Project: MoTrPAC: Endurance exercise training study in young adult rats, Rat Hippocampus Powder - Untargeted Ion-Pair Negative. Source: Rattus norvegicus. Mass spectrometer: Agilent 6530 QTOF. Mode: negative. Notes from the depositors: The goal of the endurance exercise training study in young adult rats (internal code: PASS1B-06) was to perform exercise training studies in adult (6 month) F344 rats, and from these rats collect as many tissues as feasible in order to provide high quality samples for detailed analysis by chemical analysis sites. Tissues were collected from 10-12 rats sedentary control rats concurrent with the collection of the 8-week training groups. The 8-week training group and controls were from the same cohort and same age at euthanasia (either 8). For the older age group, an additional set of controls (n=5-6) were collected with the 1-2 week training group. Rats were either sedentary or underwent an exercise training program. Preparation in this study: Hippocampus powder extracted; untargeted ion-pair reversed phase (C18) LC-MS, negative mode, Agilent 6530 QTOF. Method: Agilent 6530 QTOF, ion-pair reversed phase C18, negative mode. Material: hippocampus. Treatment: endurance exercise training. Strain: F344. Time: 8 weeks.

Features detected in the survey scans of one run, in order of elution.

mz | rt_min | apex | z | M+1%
465.320 | 15.83 | 1.9e3 | - | -
771.448 | 15.83 | 1.1e3 | 1 | 69
546.311 | 15.83 | 9.4e2 | - | -
554.004 | 15.84 | 1.0e3 | - | -
495.300 | 15.84 | 1.0e3 | - | -
1032.368 | 15.86 | 2.8e3 | 1 | 37
596.357 | 15.86 | 2.6e3 | 1 | 48
610.372 | 15.86 | 2.0e3 | - | -
414.227 | 15.86 | 1.5e3 | 1 | 34
546.318 | 15.86 | 1.2e3 | - | -
411.253 | 15.86 | 1.2e3 | - | -
824.292 | 15.86 | 1.1e3 | - | -
654.334 | 15.86 | 1.1e3 | - | -
661.382 | 15.86 | 1.0e3 | - | -
751.419 | 15.86 | 1.0e3 | 1 | 59
566.383 | 15.88 | 2.3e3 | - | -
701.400 | 15.88 | 2.2e3 | 1 | 63
905.521 | 15.88 | 1.5e3 | - | -
567.382 | 15.88 | 1.5e3 | - | -
698.424 | 15.88 | 1.4e3 | 1 | 39
877.501 | 15.88 | 1.2e3 | - | -
878.504 | 15.88 | 1.2e3 | - | -
1054.349 | 15.88 | 1.1e3 | 1 | 82
886.564 | 15.88 | 9.8e2 | - | -
908.531 | 15.89 | 1.4e3 | - | -
896.494 | 15.89 | 1.1e3 | 1 | 67
912.490 | 15.89 | 1.1e3 | - | -
680.414 | 15.89 | 1.1e3 | - | -
450.298 | 15.89 | 1.1e3 | - | -
909.266 | 15.89 | 1.1e3 | - | -
748.438 | 15.89 | 9.6e2 | - | -
844.494 | 15.89 | 9.3e2 | - | -
715.416 | 15.91 | 4.0e3 | 1 | 48
305.248 | 15.91 | 3.0e3 | - | -
712.440 | 15.91 | 1.8e3 | 1 | 66
902.533 | 15.91 | 1.3e3 | - | -
1058.384 | 15.91 | 9.4e2 | - | -
736.055 | 15.91 | 9.3e2 | - | -
899.510 | 15.93 | 1.2e3 | 1 | 62
744.285 | 15.93 | 1.1e3 | - | -
905.197 | 15.94 | 4.2e3 | 1 | 33
990.174 | 15.94 | 3.8e3 | 1 | 37
552.353 | 15.94 | 3.0e3 | - | -
1160.129 | 15.94 | 2.6e3 | 1 | 37
574.333 | 15.94 | 1.9e3 | - | -
644.317 | 15.94 | 1.6e3 | - | -
947.523 | 15.94 | 1.4e3 | - | -
829.263 | 15.94 | 1.4e3 | - | -
1012.179 | 15.94 | 1.1e3 | - | -
929.516 | 15.94 | 1.0e3 | - | -
914.243 | 15.94 | 9.4e2 | - | -
1075.152 | 15.96 | 3.0e3 | 1 | 33
647.290 | 15.96 | 1.6e3 | - | -
983.607 | 15.96 | 1.4e3 | - | -
543.304 | 15.96 | 1.1e3 | - | -
1088.652 | 15.98 | 2.9e3 | 1 | 40
415.306 | 15.98 | 1.9e3 | - | -
790.583 | 15.98 | 1.6e3 | 1 | 52
283.264 | 15.98 | 1.6e3 | - | -
1173.627 | 15.98 | 1.6e3 | 1 | 63
868.562 | 15.98 | 1.1e3 | - | -
729.293 | 15.98 | 1.1e3 | - | -
1051.514 | 15.99 | 1.3e3 | - | -
835.544 | 15.99 | 1.0e3 | - | -
749.359 | 16.01 | 2.1e3 | - | -
588.360 | 16.01 | 1.7e3 | - | -
1105.740 | 16.01 | 1.6e3 | 1 | 67
746.385 | 16.01 | 1.3e3 | - | -
568.361 | 16.01 | 1.2e3 | - | -
848.538 | 16.01 | 9.7e2 | - | -
305.249 | 16.03 | 3.3e3 | - | -
508.340 | 16.03 | 2.5e3 | - | -
752.332 | 16.03 | 2.1e3 | 1 | 54
922.288 | 16.03 | 1.2e3 | - | -
834.334 | 16.03 | 1.1e3 | - | -
828.612 | 16.03 | 9.7e2 | - | -
611.527 | 16.03 | 9.6e2 | - | -
618.433 | 16.04 | 4.2e3 | 1 | 45
863.575 | 16.04 | 4.0e3 | - | -
425.188 | 16.04 | 2.8e3 | - | -
506.325 | 16.04 | 2.8e3 | 1 | 42
837.311 | 16.04 | 1.9e3 | 1 | 48
923.866 | 16.04 | 1.7e3 | 1 | 58
586.529 | 16.04 | 1.7e3 | - | -
945.575 | 16.04 | 1.5e3 | 1 | 94
390.226 | 16.04 | 1.1e3 | - | -
583.247 | 16.04 | 1.1e3 | - | -
593.464 | 16.04 | 9.7e2 | - | -
592.169 | 16.04 | 9.6e2 | - | -
504.218 | 16.06 | 2.9e3 | 1 | 30
501.243 | 16.06 | 2.6e3 | 1 | 24
811.677 | 16.06 | 2.4e3 | 1 | 61
507.191 | 16.06 | 2.3e3 | 1 | 36
586.219 | 16.06 | 1.7e3 | 1 | 44
697.462 | 16.06 | 1.4e3 | - | -
589.194 | 16.06 | 1.3e3 | - | -
948.553 | 16.06 | 1.3e3 | - | -
510.166 | 16.06 | 9.9e2 | - | -
437.145 | 16.08 | 1.7e3 | - | -
700.434 | 16.08 | 1.7e3 | - | -
590.346 | 16.09 | 1.2e3 | - | -
866.300 | 16.11 | 1.5e3 | - | -
951.279 | 16.13 | 1.2e3 | - | -
932.533 | 16.13 | 1.1e3 | - | -
905.509 | 16.13 | 1.1e3 | - | -
866.586 | 16.13 | 1.1e3 | - | -
566.101 | 16.13 | 1.0e3 | - | -
1036.256 | 16.13 | 1.0e3 | - | -
870.562 | 16.13 | 9.5e2 | - | -
1121.229 | 16.13 | 9.4e2 | 1 | 53
641.473 | 16.14 | 1.5e3 | - | -
494.330 | 16.14 | 1.3e3 | - | -
781.323 | 16.14 | 1.1e3 | - | -
696.346 | 16.16 | 1.8e3 | - | -
609.487 | 16.16 | 1.6e3 | 1 | 46
854.626 | 16.16 | 1.3e3 | 1 | 75
889.583 | 16.16 | 1.2e3 | - | -
644.448 | 16.16 | 1.1e3 | - | -
670.463 | 16.18 | 3.6e3 | 1 | 40
413.267 | 16.18 | 3.5e3 | - | -
611.544 | 16.18 | 1.9e3 | 1 | 51
830.627 | 16.18 | 1.1e3 | 1 | 58
720.477 | 16.18 | 1.1e3 | - | -
667.489 | 16.19 | 3.8e3 | 1 | 45
451.204 | 16.19 | 3.3e3 | - | -
530.232 | 16.19 | 2.9e3 | 1 | 22
527.257 | 16.19 | 2.0e3 | - | -
463.158 | 16.19 | 1.5e3 | - | -
536.183 | 16.19 | 1.5e3 | - | -
752.463 | 16.19 | 1.4e3 | - | -
889.727 | 16.19 | 1.3e3 | 1 | 60
615.210 | 16.19 | 1.2e3 | - | -
498.246 | 16.19 | 1.2e3 | - | -
465.157 | 16.19 | 1.1e3 | - | -
755.444 | 16.19 | 9.4e2 | - | -
533.206 | 16.21 | 2.2e3 | - | -
612.235 | 16.21 | 1.3e3 | - | -
950.883 | 16.21 | 1.2e3 | - | -
810.500 | 16.21 | 1.0e3 | - | -
732.453 | 16.21 | 9.9e2 | - | -
905.543 | 16.23 | 9.3e2 | - | -
907.531 | 16.24 | 3.0e3 | - | -
949.538 | 16.24 | 1.5e3 | 3 | 89
1059.159 | 16.26 | 1.8e3 | - | -
665.095 | 16.26 | 1.1e3 | - | -
719.247 | 16.28 | 3.9e3 | 1 | 28
889.202 | 16.28 | 2.8e3 | 1 | 33
974.179 | 16.28 | 2.6e3 | 1 | 31
1144.136 | 16.28 | 1.5e3 | 1 | 58
527.308 | 16.28 | 1.4e3 | - | -
736.056 | 16.28 | 1.1e3 | - | -
804.225 | 16.29 | 3.4e3 | 1 | 37
546.317 | 16.29 | 2.6e3 | 1 | 36
418.300 | 16.29 | 1.4e3 | - | -
496.306 | 16.29 | 1.1e3 | - | -
906.010 | 16.29 | 1.1e3 | - | -
859.511 | 16.29 | 1.1e3 | - | -
435.290 | 16.29 | 1.0e3 | - | -
898.509 | 16.31 | 1.5e3 | 1 | 55
631.296 | 16.31 | 9.9e2 | - | -
923.543 | 16.31 | 9.6e2 | - | -
316.921 | 16.33 | 2.2e3 | - | -
810.494 | 16.33 | 1.2e3 | - | -
566.382 | 16.33 | 9.9e2 | - | -
629.445 | 16.34 | 1.3e3 | - | -
884.603 | 16.34 | 9.6e2 | - | -
931.528 | 16.36 | 1.8e3 | - | -
1038.019 | 16.36 | 1.5e3 | - | -
490.332 | 16.36 | 1.4e3 | - | -
651.079 | 16.36 | 1.0e3 | - | -
854.517 | 16.36 | 9.3e2 | - | -
444.317 | 16.38 | 2.5e3 | 1 | 36
569.357 | 16.38 | 1.7e3 | 1 | 39
130.945 | 16.38 | 1.3e3 | - | -
312.173 | 16.38 | 1.1e3 | - | -
491.327 | 16.38 | 9.9e2 | - | -
1049.010 | 16.39 | 1.6e3 | 2 | 109
870.547 | 16.39 | 1.0e3 | - | -
401.899 | 16.41 | 2.5e3 | - | -
443.248 | 16.41 | 1.3e3 | - | -
889.524 | 16.43 | 2.0e3 | - | -
1124.202 | 16.43 | 1.1e3 | - | -
828.506 | 16.43 | 1.1e3 | - | -
307.263 | 16.44 | 2.0e3 | - | -
852.506 | 16.44 | 1.1e3 | - | -
882.515 | 16.44 | 1.1e3 | - | -
951.554 | 16.44 | 1.1e3 | - | -
857.505 | 16.44 | 9.4e2 | - | -
812.506 | 16.46 | 1.2e3 | - | -
913.581 | 16.48 | 1.6e3 | 1 | 65
933.541 | 16.48 | 1.6e3 | - | -
417.322 | 16.48 | 1.0e3 | - | -
1167.692 | 16.48 | 9.4e2 | - | -
1157.989 | 16.49 | 1.7e3 | 1 | 62
880.518 | 16.49 | 1.4e3 | 1 | 64
836.513 | 16.49 | 1.3e3 | - | -
862.509 | 16.49 | 1.2e3 | - | -
754.463 | 16.49 | 1.1e3 | - | -
840.575 | 16.49 | 9.5e2 | - | -
1094.013 | 16.51 | 1.8e3 | 2 | 101
466.328 | 16.51 | 1.1e3 | - | -
899.512 | 16.51 | 9.2e2 | - | -
826.491 | 16.53 | 1.4e3 | 1 | 46
900.594 | 16.53 | 1.2e3 | - | -
844.537 | 16.53 | 1.0e3 | - | -
1083.024 | 16.54 | 3.3e3 | 2 | 128
1115.502 | 16.54 | 3.3e3 | 2 | 116
1158.492 | 16.54 | 2.0e3 | - | -
1136.505 | 16.54 | 1.3e3 | 2 | 91
390.312 | 16.54 | 1.2e3 | - | -
912.554 | 16.54 | 1.2e3 | - | -
812.595 | 16.54 | 1.0e3 | - | -
527.310 | 16.56 | 2.0e3 | - | -
1117.005 | 16.56 | 1.3e3 | - | -
112.986 | 16.56 | 1.0e3 | - | -
929.112 | 16.56 | 9.8e2 | - | -
748.487 | 16.59 | 1.3e3 | - | -
824.477 | 16.59 | 1.0e3 | - | -
729.593 | 16.59 | 9.9e2 | - | -
937.577 | 16.59 | 9.4e2 | - | -
572.312 | 16.61 | 1.5e3 | - | -
823.610 | 16.63 | 2.5e3 | - | -
892.540 | 16.63 | 1.1e3 | 1 | 69
878.559 | 16.64 | 1.6e3 | - | -
963.542 | 16.64 | 1.1e3 | - | -
879.519 | 16.66 | 1.1e3 | - | -
492.319 | 16.68 | 2.0e3 | - | -
891.536 | 16.68 | 1.7e3 | - | -
836.513 | 16.68 | 1.3e3 | - | -
847.575 | 16.68 | 1.0e3 | - | -
853.500 | 16.68 | 1.0e3 | - | -
832.529 | 16.69 | 1.0e3 | - | -
283.265 | 16.69 | 9.3e2 | - | -
568.317 | 16.71 | 9.8e2 | - | -
820.594 | 16.73 | 1.8e3 | - | -
820.627 | 16.73 | 1.2e3 | - | -
848.523 | 16.73 | 1.1e3 | - | -
417.323 | 16.74 | 2.0e3 | - | -
935.547 | 16.74 | 1.3e3 | - | -
544.281 | 16.76 | 2.1e3 | 1 | 47
904.556 | 16.76 | 1.8e3 | - | -
835.513 | 16.76 | 1.5e3 | - | -
992.519 | 16.76 | 1.0e3 | - | -
850.536 | 16.78 | 2.1e3 | - | -
494.331 | 16.78 | 1.7e3 | - | -
933.544 | 16.78 | 1.5e3 | - | -
458.331 | 16.79 | 2.6e3 | - | -
729.593 | 16.79 | 1.7e3 | - | -
491.323 | 16.79 | 1.1e3 | - | -
890.537 | 16.79 | 1.0e3 | - | -
888.564 | 16.81 | 1.3e3 | - | -
1076.498 | 16.81 | 1.0e3 | - | -
965.499 | 16.81 | 9.4e2 | - | -
879.526 | 16.83 | 1.4e3 | - | -
881.517 | 16.83 | 1.1e3 | - | -
838.575 | 16.83 | 9.7e2 | - | -
998.742 | 16.83 | 9.2e2 | - | -
819.593 | 16.84 | 3.1e3 | - | -
1083.027 | 16.86 | 2.0e3 | 2 | 116
885.604 | 16.86 | 1.3e3 | - | -
830.519 | 16.86 | 1.2e3 | - | -
901.586 | 16.86 | 1.2e3 | - | -
750.545 | 16.86 | 9.6e2 | - | -
1013.505 | 16.86 | 9.4e2 | - | -
810.493 | 16.86 | 9.3e2 | - | -
655.426 | 16.86 | 9.2e2 | - | -
1094.013 | 16.88 | 1.1e3 | - | -
1063.519 | 16.88 | 1.0e3 | - | -
638.984 | 16.88 | 9.4e2 | - | -
848.578 | 16.88 | 9.3e2 | - | -
561.358 | 16.88 | 9.2e2 | - | -
915.532 | 16.89 | 1.6e3 | 1 | 48
852.504 | 16.89 | 1.3e3 | - | -
932.538 | 16.89 | 1.1e3 | - | -
1020.494 | 16.89 | 9.7e2 | - | -
917.551 | 16.91 | 1.4e3 | - | -
1084.523 | 16.91 | 1.0e3 | - | -
833.495 | 16.93 | 1.9e3 | 1 | 49
613.383 | 16.93 | 1.5e3 | - | -
1048.470 | 16.93 | 1.3e3 | - | -
810.496 | 16.93 | 1.1e3 | - | -
834.583 | 16.93 | 1.1e3 | - | -
610.410 | 16.93 | 1.1e3 | - | -
1054.226 | 16.93 | 1.0e3 | - | -
854.513 | 16.93 | 1.0e3 | - | -
1018.012 | 16.94 | 4.2e3 | 2 | 98
762.582 | 16.94 | 3.0e3 | - | -
819.583 | 16.94 | 2.5e3 | - | -
209.949 | 16.94 | 2.3e3 | - | -
820.607 | 16.94 | 1.8e3 | - | -
484.278 | 16.94 | 1.5e3 | - | -
923.863 | 16.94 | 1.2e3 | 1 | 74
707.553 | 16.94 | 9.9e2 | - | -
762.536 | 16.96 | 2.0e3 | 1 | 59
903.469 | 16.96 | 1.8e3 | 2 | 92
847.563 | 16.96 | 1.4e3 | - | -
1039.018 | 16.96 | 1.1e3 | 2 | 106
929.544 | 16.96 | 1.0e3 | - | -
871.579 | 16.98 | 1.6e3 | - | -
463.287 | 16.98 | 9.8e2 | - | -
886.572 | 16.99 | 2.0e3 | - | -
513.228 | 16.99 | 1.7e3 | - | -
639.399 | 16.99 | 1.5e3 | - | -
539.504 | 16.99 | 1.1e3 | - | -
890.526 | 16.99 | 1.1e3 | - | -
63.993 | 16.99 | 1.0e3 | - | -
467.172 | 16.99 | 9.2e2 | - | -
895.771 | 17.01 | 3.7e3 | 1 | 64
529.273 | 17.01 | 3.6e3 | - | -
1012.863 | 17.01 | 3.3e3 | 1 | 69
756.499 | 17.01 | 3.2e3 | 1 | 52
359.296 | 17.01 | 2.7e3 | - | -
759.476 | 17.01 | 1.6e3 | - | -
985.833 | 17.01 | 1.5e3 | 1 | 66
931.530 | 17.01 | 1.3e3 | 1 | 73
640.402 | 17.01 | 1.2e3 | - | -
665.550 | 17.01 | 1.1e3 | - | -
978.779 | 17.01 | 9.7e2 | - | -
535.223 | 17.03 | 3.5e3 | 1 | 27
425.277 | 17.03 | 3.1e3 | 1 | 46
510.255 | 17.03 | 2.8e3 | 1 | 35
652.503 | 17.03 | 2.5e3 | 1 | 63
617.227 | 17.03 | 2.4e3 | - | -
465.176 | 17.03 | 2.4e3 | - | -
611.277 | 17.03 | 2.1e3 | - | -
620.199 | 17.03 | 1.9e3 | - | -
873.776 | 17.03 | 1.6e3 | 1 | 84
507.279 | 17.03 | 1.6e3 | - | -
431.227 | 17.03 | 1.6e3 | - | -
835.530 | 17.03 | 1.6e3 | 1 | 71
696.256 | 17.03 | 1.5e3 | - | -
838.511 | 17.03 | 1.5e3 | 1 | 44
1014.842 | 17.03 | 1.5e3 | - | -
733.547 | 17.03 | 1.2e3 | - | -
1029.875 | 17.04 | 4.2e3 | 1 | 83
614.252 | 17.04 | 2.7e3 | - | -
428.252 | 17.04 | 2.5e3 | 1 | 38
753.525 | 17.04 | 2.1e3 | 1 | 53
734.508 | 17.04 | 1.9e3 | 1 | 65
538.197 | 17.04 | 1.7e3 | - | -
699.229 | 17.04 | 1.5e3 | - | -
1042.843 | 17.04 | 1.4e3 | - | -
731.537 | 17.04 | 1.4e3 | - | -
636.425 | 17.04 | 1.3e3 | - | -
1011.860 | 17.06 | 4.2e3 | - | -
613.560 | 17.06 | 3.6e3 | 1 | 51
1025.918 | 17.06 | 1.0e3 | 1 | 75
932.577 | 17.06 | 9.8e2 | - | -
958.963 | 17.08 | 2.1e3 | 2 | 85
782.542 | 17.08 | 2.1e3 | 1 | 51
1069.596 | 17.08 | 1.1e3 | 2 | 150
918.544 | 17.08 | 9.5e2 | - | -
937.480 | 17.09 | 2.2e3 | - | -
832.540 | 17.09 | 1.3e3 | - | -
495.299 | 17.09 | 1.1e3 | - | -
778.599 | 17.09 | 1.1e3 | - | -
1014.863 | 17.09 | 9.3e2 | - | -
957.473 | 17.11 | 2.3e3 | 2 | 91
873.566 | 17.11 | 1.4e3 | - | -
890.535 | 17.11 | 1.0e3 | - | -
615.535 | 17.13 | 2.6e3 | 1 | 50
947.971 | 17.13 | 2.3e3 | 2 | 117
564.347 | 17.13 | 1.7e3 | - | -
863.567 | 17.13 | 1.2e3 | - | -
814.522 | 17.13 | 1.0e3 | - | -
1137.514 | 17.14 | 3.7e3 | 1 | 55
977.913 | 17.14 | 2.1e3 | 1 | 83
391.285 | 17.14 | 2.0e3 | - | -
394.257 | 17.14 | 1.7e3 | - | -
572.312 | 17.14 | 1.7e3 | - | -
832.565 | 17.14 | 1.5e3 | - | -
763.571 | 17.14 | 1.3e3 | - | -
593.551 | 17.14 | 1.1e3 | - | -
937.980 | 17.16 | 2.0e3 | 2 | 67
706.559 | 17.16 | 1.9e3 | - | -
889.570 | 17.16 | 1.1e3 | - | -
399.323 | 17.16 | 9.6e2 | - | -
1116.028 | 17.18 | 3.1e3 | - | -
1105.037 | 17.18 | 3.0e3 | 2 | 129
820.619 | 17.18 | 2.4e3 | - | -
959.617 | 17.18 | 1.3e3 | - | -
473.285 | 17.18 | 1.0e3 | - | -
738.508 | 17.18 | 9.9e2 | - | -
1115.522 | 17.19 | 1.3e3 | - | -
531.307 | 17.19 | 1.0e3 | - | -
1138.014 | 17.21 | 3.4e3 | 1 | 36
1180.503 | 17.21 | 1.5e3 | 2 | 75
856.562 | 17.23 | 1.7e3 | - | -
835.542 | 17.23 | 1.2e3 | - | -
862.633 | 17.23 | 1.1e3 | - | -
919.556 | 17.24 | 1.3e3 | - | -
946.570 | 17.24 | 1.1e3 | - | -
963.530 | 17.24 | 1.0e3 | - | -
799.532 | 17.24 | 9.7e2 | - | -
957.543 | 17.24 | 9.6e2 | - | -
409.311 | 17.26 | 3.1e3 | 1 | 34
851.535 | 17.26 | 1.4e3 | - | -
813.595 | 17.26 | 1.1e3 | - | -
472.346 | 17.28 | 4.3e3 | 1 | 28
780.558 | 17.28 | 2.2e3 | - | -
